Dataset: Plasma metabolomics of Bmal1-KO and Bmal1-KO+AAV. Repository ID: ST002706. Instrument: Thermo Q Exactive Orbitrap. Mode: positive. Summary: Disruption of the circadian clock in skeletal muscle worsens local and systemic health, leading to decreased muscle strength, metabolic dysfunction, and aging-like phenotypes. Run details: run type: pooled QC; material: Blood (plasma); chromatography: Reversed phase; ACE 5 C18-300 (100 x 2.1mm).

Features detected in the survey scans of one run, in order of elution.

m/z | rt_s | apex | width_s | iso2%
163.132 | 159 | 2.6e4 | 12 | -
237.146 | 159 | 2.5e4 | 10 | -
144.956 | 160 | 9.5e4 | 128 | -
105.004 | 160 | 7.4e4 | 2 | -
199.205 | 160 | 2.6e4 | 9 | -
158.154 | 160 | 2.6e4 | 5 | -
143.162 | 160 | 1.2e5 | 3 | -
125.132 | 160 | 2.4e4 | 11 | -
188.978 | 160 | 2.3e4 | 9 | -
183.988 | 160 | 2.3e4 | 9 | -
115.095 | 160 | 2.3e4 | 9 | -
162.998 | 160 | 2.6e4 | 12 | -
521.136 | 160 | 2.1e4 | 10 | -
137.986 | 160 | 2.5e4 | 2 | -
112.956 | 160 | 2.3e4 | 5 | -
164.146 | 161 | 1.9e5 | 4 | -
106.992 | 161 | 1.0e5 | 198 | -
105.009 | 161 | 2.3e4 | 7 | -
144.168 | 161 | 1.8e5 | 4 | -
134.987 | 161 | 5.6e4 | 197 | -
142.962 | 161 | 2.7e4 | 10 | -
94.147 | 161 | 2.4e4 | 2 | -
436.341 | 161 | 3.5e4 | 13 | -
78.997 | 161 | 3.5e4 | 11 | -
222.156 | 161 | 2.7e4 | 12 | -
139.146 | 161 | 2.1e4 | 3 | -
163.140 | 162 | 2.1e4 | 3 | -
182.962 | 162 | 3.6e4 | 138 | -
87.027 | 162 | 2.2e5 | 2 | -
105.003 | 162 | 7.6e4 | 2 | -
70.013 | 162 | 7.1e4 | 12 | -
139.128 | 162 | 8.9e4 | 4 | -
139.119 | 162 | 8.3e4 | 4 | -
160.103 | 163 | 1.6e5 | 4 | -
136.115 | 163 | 6.6e4 | 4 | -
154.083 | 163 | 6.0e4 | 4 | -
159.963 | 163 | 3.6e4 | 16 | -
182.086 | 163 | 2.3e4 | 4 | -
90.110 | 164 | 1.1e5 | 4 | -
140.126 | 164 | 1.1e5 | 4 | -
133.100 | 164 | 2.5e4 | 4 | -
238.073 | 164 | 2.1e4 | 4 | -
446.120 | 164 | 3.0e4 | 210 | -
520.138 | 164 | 2.6e4 | 219 | -
146.117 | 166 | 5.3e4 | 7 | -
93.070 | 166 | 2.4e4 | 188 | -
162.967 | 168 | 1.3e5 | 146 | -
159.963 | 168 | 4.1e4 | 4 | -
237.184 | 168 | 4.0e4 | 209 | -
223.169 | 168 | 3.2e4 | 195 | -
142.962 | 168 | 2.9e4 | 13 | -
200.972 | 175 | 1.8e5 | 196 | -
186.980 | 175 | 1.8e5 | 214 | -
185.982 | 175 | 1.0e5 | 102 | -
165.091 | 175 | 7.1e4 | 204 | -
174.985 | 175 | 6.8e4 | 183 | -
183.080 | 175 | 6.3e4 | 63 | -
207.174 | 175 | 5.6e4 | 212 | -
158.040 | 175 | 5.1e4 | 159 | -
167.143 | 175 | 3.3e4 | 4 | -
193.988 | 175 | 2.9e4 | 175 | -
180.989 | 175 | 2.6e4 | 128 | -
201.184 | 175 | 2.4e4 | 14 | -
181.049 | 175 | 2.3e4 | 40 | -
177.974 | 175 | 2.2e4 | 49 | -
165.962 | 175 | 2.1e4 | 13 | -
142.961 | 180 | 2.1e4 | 5 | -
212.040 | 182 | 2.3e4 | 3 | -
279.147 | 185 | 8.8e4 | 5 | -
159.963 | 185 | 3.7e4 | 31 | -
190.002 | 199 | 2.4e4 | 5 | -
142.961 | 199 | 2.7e4 | 32 | -
240.105 | 199 | 4.1e4 | 5 | -
78.055 | 200 | 6.4e4 | 5 | -
88.525 | 201 | 3.8e4 | 42 | -
105.034 | 202 | 4.2e4 | 147 | -
102.034 | 210 | 2.3e4 | 5 | -
167.977 | 214 | 2.9e4 | 154 | -
195.174 | 214 | 2.6e4 | 91 | -
173.153 | 214 | 5.2e4 | 71 | -
151.075 | 214 | 3.5e4 | 192 | -
157.974 | 215 | 5.6e4 | 174 | -
188.033 | 215 | 2.5e4 | 1 | -
155.143 | 215 | 5.2e4 | 92 | -
126.998 | 215 | 2.3e4 | 183 | -
142.962 | 216 | 3.3e4 | 9 | -
117.980 | 216 | 2.7e4 | 185 | -
140.115 | 216 | 2.4e4 | 36 | -
140.961 | 217 | 8.7e4 | 195 | -
127.085 | 217 | 2.4e4 | 3 | -
117.935 | 217 | 7.0e4 | 182 | -
147.044 | 217 | 5.2e4 | 5 | -
226.057 | 217 | 2.7e4 | 3 | -
183.138 | 217 | 2.3e4 | 30 | -
232.064 | 217 | 2.2e4 | 5 | -
189.127 | 217 | 2.2e4 | 154 | -
258.151 | 217 | 2.1e4 | 3 | -
155.974 | 217 | 2.1e4 | 72 | -
204.063 | 217 | 1.5e5 | 4 | -
125.069 | 217 | 1.4e5 | 5 | -
